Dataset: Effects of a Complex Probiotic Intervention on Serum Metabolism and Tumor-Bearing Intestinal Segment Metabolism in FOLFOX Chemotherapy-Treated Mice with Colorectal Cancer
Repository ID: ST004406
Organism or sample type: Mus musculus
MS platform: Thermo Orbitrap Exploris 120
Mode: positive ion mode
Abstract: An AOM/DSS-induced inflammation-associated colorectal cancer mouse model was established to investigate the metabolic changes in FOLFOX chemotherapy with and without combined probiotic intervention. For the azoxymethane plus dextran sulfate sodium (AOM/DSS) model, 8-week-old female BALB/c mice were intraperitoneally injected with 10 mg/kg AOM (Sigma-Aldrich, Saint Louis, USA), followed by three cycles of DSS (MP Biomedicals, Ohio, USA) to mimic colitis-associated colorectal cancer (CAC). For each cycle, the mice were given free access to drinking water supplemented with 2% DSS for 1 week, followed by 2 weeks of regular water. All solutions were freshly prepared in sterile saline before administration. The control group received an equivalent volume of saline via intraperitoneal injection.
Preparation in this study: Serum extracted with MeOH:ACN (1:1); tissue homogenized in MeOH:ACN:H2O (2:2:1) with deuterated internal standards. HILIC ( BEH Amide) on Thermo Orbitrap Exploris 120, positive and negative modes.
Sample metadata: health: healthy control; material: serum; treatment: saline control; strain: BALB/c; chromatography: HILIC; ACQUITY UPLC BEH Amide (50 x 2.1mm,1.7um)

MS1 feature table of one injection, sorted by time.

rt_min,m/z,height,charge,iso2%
4.34,140.093,5.7e5,-,-
4.34,551.238,9.7e4,-,-
4.37,263.160,1.0e5,-,-
4.38,198.135,2.3e5,-,-
4.38,269.115,8.4e4,-,-
4.40,156.069,1.6e5,-,-
4.40,537.223,6.6e4,-,-
4.41,255.134,4.0e5,1,-
4.41,158.104,9.5e4,-,-
4.41,156.948,8.1e4,-,-
4.42,404.175,5.6e5,1,-
4.42,277.103,9.1e4,-,-
4.45,225.123,1.5e6,1,-
4.45,712.831,3.0e5,2,-
4.45,239.139,1.5e5,-,-
4.45,332.193,8.2e4,-,-
4.46,337.172,2.6e6,1,2
4.46,295.150,2.3e5,1,-
4.46,662.307,2.3e5,2,-
4.46,124.087,1.6e5,-,-
4.46,108.056,1.2e5,-,-
4.48,156.069,1.9e5,-,-
4.49,291.130,9.4e4,-,-
4.49,675.836,6.8e4,2,-
4.50,171.096,2.7e5,-,-
4.53,156.085,2.3e5,-,-
4.53,783.334,1.2e5,2,-
4.53,187.144,6.8e4,-,-
4.54,110.071,1.9e6,-,-
4.54,233.150,5.3e5,-,-
4.54,740.358,1.8e5,2,-
4.54,205.118,1.4e5,-,-
4.54,790.882,1.4e5,2,-
4.54,164.074,8.6e4,-,-
4.56,219.134,7.2e4,-,-
4.57,820.868,1.6e6,2,-
4.57,770.344,3.9e5,2,-
4.57,831.859,2.5e5,2,-
4.57,291.155,1.7e5,-,-
4.57,861.385,1.6e5,2,-
4.58,318.130,1.4e5,1,-
4.58,386.124,7.1e4,-,-
4.58,159.113,6.9e4,-,-
4.58,839.846,6.7e4,-,-
4.59,599.615,2.0e5,3,-
4.59,178.059,1.6e5,-,-
4.59,937.148,9.6e4,-,-
4.59,781.335,7.1e4,2,-
4.61,898.919,8.5e5,2,-
4.61,848.395,2.6e5,2,-
4.61,606.942,2.4e5,3,-
4.61,359.125,2.0e5,-,-
4.61,375.098,1.2e5,-,-
4.61,909.909,8.9e4,2,-
4.61,430.162,8.3e4,-,-
4.62,304.162,1.2e6,1,-
4.62,982.488,2.1e5,2,-
4.62,977.242,1.6e5,-,-
4.62,977.494,1.6e5,-,-
4.62,247.165,1.5e5,-,-
4.62,988.233,1.2e5,-,-
4.62,1095.790,9.4e4,-,-
4.62,275.160,9.1e4,-,-
4.62,1094.039,8.5e4,-,-
4.62,976.991,6.9e4,-,-
4.63,262.051,4.3e5,-,-
4.63,982.738,3.2e5,2,-
4.63,293.171,2.0e5,1,-
4.63,281.048,1.8e5,-,-
4.63,206.055,1.3e5,-,-
4.63,266.173,9.3e4,-,-
4.63,884.389,8.4e4,1,-
4.63,1096.413,7.1e4,-,-
4.65,217.155,3.4e5,1,-
4.66,1092.292,1.5e5,-,-
4.66,241.031,8.8e4,-,-
4.67,221.150,8.8e5,1,-
4.67,276.155,7.3e5,1,-
4.67,1095.165,9.4e4,-,-
4.67,1095.914,9.4e4,-,-
4.67,1090.037,9.1e4,-,-
4.67,151.062,8.9e4,-,-
4.67,307.150,8.1e4,-,-
4.67,262.140,6.9e4,-,-
4.67,1091.787,6.3e4,-,-
4.69,1092.166,1.2e5,-,-
4.69,1090.162,8.1e4,-,-
4.70,1091.914,8.7e4,2,-
4.71,95.060,1.1e5,-,-
4.71,198.135,9.0e4,-,-
4.71,1096.163,8.3e4,-,-
4.71,239.001,7.8e4,-,-
4.71,82.053,7.5e4,-,-
4.72,110.071,2.0e6,1,2
4.72,375.224,7.7e5,-,-
4.72,289.140,1.8e5,-,-
4.72,204.147,1.4e5,-,-
4.72,399.144,1.1e5,-,-
4.72,1096.039,9.2e4,2,-
4.72,1094.790,7.3e4,2,-
4.74,157.074,3.1e5,-,-
4.74,152.071,1.4e5,-,-
4.75,156.083,2.1e5,-,-
4.75,427.095,1.5e5,-,-
4.75,1094.918,8.2e4,-,-
4.75,200.023,7.1e4,-,-
4.76,242.642,1.8e6,2,-
4.76,70.065,4.8e5,-,-
4.76,484.277,3.2e5,-,-
4.77,106.086,1.4e5,-,-
4.77,231.170,6.7e4,-,-
4.79,205.155,7.0e5,1,-
4.79,156.069,2.5e5,-,-
4.79,218.150,2.3e5,-,-
4.79,175.143,8.0e4,-,-
4.80,115.087,1.9e6,1,-
4.80,70.065,6.6e5,-,-
4.80,172.108,7.1e4,-,-
4.80,238.155,6.9e4,-,-
4.81,189.135,2.2e6,-,-
4.83,279.686,1.8e5,2,-
4.83,216.134,8.7e4,-,-
4.83,1094.290,8.2e4,-,-
4.83,969.483,7.1e4,-,-
4.84,188.139,1.0e6,1,-
4.84,613.159,1.1e5,-,-
4.84,1090.291,1.0e5,-,-
4.84,1092.038,1.0e5,-,-
4.84,116.074,6.8e4,-,-
4.85,1092.795,3.8e5,2,-
4.85,971.375,1.6e5,-,-
4.85,1094.164,9.5e4,-,-
4.85,1094.415,8.3e4,-,-
4.86,1090.543,2.5e5,1,-
4.86,197.101,1.8e5,-,-
4.86,876.638,1.2e5,-,-
4.86,253.096,1.2e5,-,-
4.86,1095.414,1.0e5,-,-
4.86,219.083,1.0e5,-,-
4.86,1038.897,9.1e4,-,-
4.86,974.041,8.8e4,-,-
4.86,235.057,7.5e4,-,-
4.86,274.013,6.8e4,-,-
4.88,1092.671,3.8e5,2,-
4.88,1093.045,3.5e5,-,-
4.88,971.486,1.6e5,-,-
4.88,1090.417,1.6e5,2,-
4.88,875.941,1.0e5,1,-
4.88,973.487,9.9e4,-,-
4.88,973.377,9.5e4,-,-
4.88,1038.647,9.3e4,-,-
4.88,1095.044,7.9e4,-,-
4.88,972.150,6.9e4,-,-
4.89,174.124,3.7e5,-,-
4.89,876.041,2.1e5,-,-
4.89,1093.541,1.9e5,-,-
4.89,1093.665,1.5e5,1,70
4.89,874.338,1.4e5,-,-
4.89,260.172,1.2e5,-,-
4.89,974.151,8.6e4,-,-
4.89,972.262,8.3e4,-,-
4.90,191.139,2.1e6,1,-
4.90,240.111,3.6e5,-,-
4.90,971.597,1.9e5,-,-
4.90,874.438,1.8e5,-,-
4.90,190.138,1.7e5,-,-
4.90,1091.167,1.5e5,-,-
4.90,1093.790,1.3e5,-,-
4.90,973.265,1.2e5,1,-
4.90,972.375,7.1e4,-,-
4.90,969.926,7.1e4,-,-
4.91,1092.921,4.3e5,1,-
4.91,130.097,4.1e5,-,-
4.91,157.108,2.5e5,-,-
4.91,521.272,1.9e5,-,-
4.91,1091.042,1.9e5,-,-
4.91,260.197,1.8e5,-,-
4.91,297.145,1.4e5,-,-
4.91,521.021,1.2e5,2,-
4.91,973.819,1.1e5,-,-
4.91,147.104,1.0e5,-,-
4.91,973.708,9.6e4,-,-
4.91,1039.022,8.8e4,-,-
4.91,969.817,8.6e4,-,-
4.91,1187.168,6.5e4,-,-
4.92,176.116,1.1e6,-,-
4.92,876.140,1.9e5,-,-
4.92,169.094,1.7e5,-,-
4.92,874.637,1.3e5,-,-
4.92,1095.540,1.2e5,-,-
4.92,876.737,1.0e5,-,-
4.92,969.705,8.8e4,-,-
4.92,874.237,8.5e4,-,-
4.94,158.092,5.6e5,-,-
4.94,191.077,3.0e5,-,-
4.94,148.110,1.2e5,-,-
4.94,1091.292,1.1e5,-,-
4.95,84.081,1.0e6,1,-
4.95,175.111,6.2e5,-,-
4.95,1090.667,2.0e5,-,-
